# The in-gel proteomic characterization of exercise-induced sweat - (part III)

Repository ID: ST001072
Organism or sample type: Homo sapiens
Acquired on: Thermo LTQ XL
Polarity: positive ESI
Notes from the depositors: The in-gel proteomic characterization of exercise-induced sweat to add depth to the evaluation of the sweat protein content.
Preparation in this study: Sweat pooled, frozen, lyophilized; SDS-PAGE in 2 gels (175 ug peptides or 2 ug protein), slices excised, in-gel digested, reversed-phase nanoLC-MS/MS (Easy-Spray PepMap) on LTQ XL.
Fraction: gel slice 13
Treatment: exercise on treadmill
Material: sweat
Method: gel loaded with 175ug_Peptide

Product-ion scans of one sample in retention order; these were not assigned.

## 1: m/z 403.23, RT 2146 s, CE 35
       MZ    Height
-------------------
   147.12        64
   186.12       160
   218.12       208
   257.01       191
   359.13       110
   368.12       155
   384.27       200
   385.09       544
   386.23      1000
   387.08       153

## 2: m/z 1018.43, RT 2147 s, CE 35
       MZ    Height
-------------------
   887.30        59
   903.51        37
   947.55        44
   981.99        51
   982.60        63
   990.15        56
   996.02        34
   999.78       299
  1000.44      1000
  1001.20        38

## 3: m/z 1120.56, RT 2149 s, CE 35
       MZ    Height
-------------------
   878.51       299
   989.45       246
   991.58       218
  1007.37       847
  1021.47       274
  1085.14       216
  1092.55       568
  1101.75       246
  1102.55      1000
  1103.67       881

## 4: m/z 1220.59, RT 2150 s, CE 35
       MZ    Height
-------------------
   516.41        57
   687.38       111
   800.36        73
   985.47       181
  1057.23        59
  1074.51        56
  1185.69       124
  1201.94       204
  1202.65      1000
  1203.53       180

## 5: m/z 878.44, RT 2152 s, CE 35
       MZ    Height
-------------------
   551.28       103
   761.38       147
   764.81       190
   765.56       375
   833.57       160
   843.49       173
   850.41       521
   859.58       235
   860.49       804
   861.46      1000

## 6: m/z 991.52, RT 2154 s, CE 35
       MZ    Height
-------------------
   805.56       127
   860.55       192
   877.90       209
   878.54       729
   892.59       172
   946.49       198
   956.50       160
   963.53       604
   973.50      1000
   974.62       896

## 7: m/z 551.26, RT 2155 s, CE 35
       MZ    Height
-------------------
   252.10       230
   437.17       146
   438.20       101
   506.29       113
   515.11        78
   516.21       161
   523.30       210
   532.35       106
   533.22       596
   534.25      1000

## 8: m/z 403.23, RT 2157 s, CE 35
       MZ    Height
-------------------
   147.13        71
   185.99       160
   218.19       163
   257.21       150
   358.85       108
   368.23       147
   384.21       135
   385.07       620
   386.19      1000
   387.11       125

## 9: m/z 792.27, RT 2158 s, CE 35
       MZ    Height
-------------------
   557.29        50
   558.29        27
   628.36        33
   645.30        29
   756.18        82
   757.34        21
   773.62       257
   774.43      1000
   775.43       197

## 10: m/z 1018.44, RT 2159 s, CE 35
       MZ    Height
-------------------
   774.46        46
   887.44        50
   904.00        73
   905.24        78
   971.96        49
   981.93        80
   982.61        89
   990.54       110
   999.89       622
  1000.54      1000

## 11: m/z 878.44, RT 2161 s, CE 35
       MZ    Height
-------------------
   761.34       153
   764.84       171
   765.49       398
   833.50       187
   842.24       136
   843.39       181
   850.50       532
   859.56       238
   860.52       935
   861.48      1000

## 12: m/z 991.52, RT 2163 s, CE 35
       MZ    Height
-------------------
   551.34       141
   860.42       273
   861.37       165
   878.49       858
   892.49       235
   946.51       224
   963.66       557
   972.81       262
   973.54       944
   974.55      1000

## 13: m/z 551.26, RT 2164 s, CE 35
       MZ    Height
-------------------
   252.13       183
   347.21       102
   437.18       100
   438.18       120
   506.30       180
   516.18       167
   523.36       308
   532.54       177
   533.19       571
   534.24      1000

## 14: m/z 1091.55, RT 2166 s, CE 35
       MZ    Height
-------------------
   403.18       326
   557.28       234
   663.47       267
   857.43       402
   874.39       256
   911.41       329
   928.48       540
  1072.64       348
  1073.61       638
  1074.49      1000

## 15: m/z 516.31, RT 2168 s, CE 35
       MZ    Height
-------------------
   257.18       136
   289.19       215
   299.07       377
   370.26       230
   403.14       120
   473.11       126
   480.07       155
   497.26       219
   498.09      1000
   499.22       555

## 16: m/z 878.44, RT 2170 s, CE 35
       MZ    Height
-------------------
   551.37       105
   761.36       166
   765.35       556
   779.51       122
   833.47       196
   843.30       217
   850.44       673
   859.53       225
   860.47       928
   861.49      1000

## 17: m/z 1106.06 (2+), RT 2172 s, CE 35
       MZ    Height
-------------------
   991.52       426
  1069.36       340
  1087.54       882
  1088.61      1000
  1091.54       490
  1220.49       359
  1333.57       420
  1432.72       321
  1547.76       409
  1548.84       386

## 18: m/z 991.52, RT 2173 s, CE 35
       MZ    Height
-------------------
   664.41       167
   876.69       181
   878.56       848
   892.46       201
   946.48       192
   956.46       173
   963.48       735
   972.89       307
   973.64      1000
   974.63       895

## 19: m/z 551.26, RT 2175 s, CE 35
       MZ    Height
-------------------
   252.09       225
   437.23       112
   438.20       109
   506.24       124
   515.17       111
   516.29       148
   523.30       285
   532.56       223
   533.24       667
   534.28      1000

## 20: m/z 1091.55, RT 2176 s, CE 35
       MZ    Height
-------------------
   798.44        74
   857.24       104
   862.55       139
   863.68        76
   928.54       106
  1026.61      1000
  1027.60       369
  1072.68       191
  1073.72       214
  1074.67       190

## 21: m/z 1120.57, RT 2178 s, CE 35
       MZ    Height
-------------------
   878.38       187
   991.60       158
  1007.58       484
  1021.43       148
  1074.58       138
  1085.54       147
  1092.66       476
  1101.79       270
  1102.54      1000
  1103.60       807

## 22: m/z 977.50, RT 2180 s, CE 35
       MZ    Height
-------------------
   569.43        70
   633.39        77
   701.38        48
   814.18        74
   862.55       109
   896.58        47
   913.55      1000
   958.70       126
   959.55        76
   960.45        82

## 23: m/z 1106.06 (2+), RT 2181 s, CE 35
       MZ    Height
-------------------
   991.55       377
  1087.63       807
  1088.64      1000
  1089.73       358
  1091.63       562
  1220.56       349
  1333.72       475
  1432.78       427
  1547.81       447
  1548.93       332

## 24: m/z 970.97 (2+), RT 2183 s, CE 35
       MZ    Height
-------------------
   840.09       450
   848.69       630
   878.48       560
   896.37       603
   905.21      1000
   950.38       264
   954.15       264
   991.55       257
  1063.51       316
  1120.61       493

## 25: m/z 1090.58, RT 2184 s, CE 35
       MZ    Height
-------------------
   840.40       138
   857.37       190
   862.61       146
   927.34       205
   928.47       258
  1026.61      1000
  1027.69       558
  1072.42       186
  1073.36       444
  1074.59       514

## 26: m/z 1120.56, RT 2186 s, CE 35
       MZ    Height
-------------------
   878.48       275
   991.49       240
  1006.90       219
  1007.53       758
  1021.65       238
  1084.59       153
  1092.16       231
  1092.80       461
  1102.66      1000
  1103.61       840

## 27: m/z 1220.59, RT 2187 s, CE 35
       MZ    Height
-------------------
   687.28       127
   800.54        41
   801.22        47
   985.56        94
  1057.52        64
  1091.50        58
  1185.52        98
  1201.41        87
  1202.58      1000
  1203.60       161

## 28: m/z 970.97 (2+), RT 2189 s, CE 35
       MZ    Height
-------------------
   840.15       375
   848.40       385
   849.09       258
   878.46       550
   896.38       487
   905.23      1000
   950.44       269
   953.83       276
  1063.50       300
  1120.63       535

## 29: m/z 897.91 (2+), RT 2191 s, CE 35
       MZ    Height
-------------------
   447.33       221
   633.36       142
   690.38       445
   777.46      1000
   880.14       317
  1000.33       408
  1003.57       119
  1018.41       174
  1087.39       155
  1330.50       160

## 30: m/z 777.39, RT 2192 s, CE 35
       MZ    Height
-------------------
   447.34       234
   586.41       177
   633.42       338
   715.37       160
   716.49       108
   741.39       187
   742.39       202
   758.75       237
   759.51      1000
   760.48       705
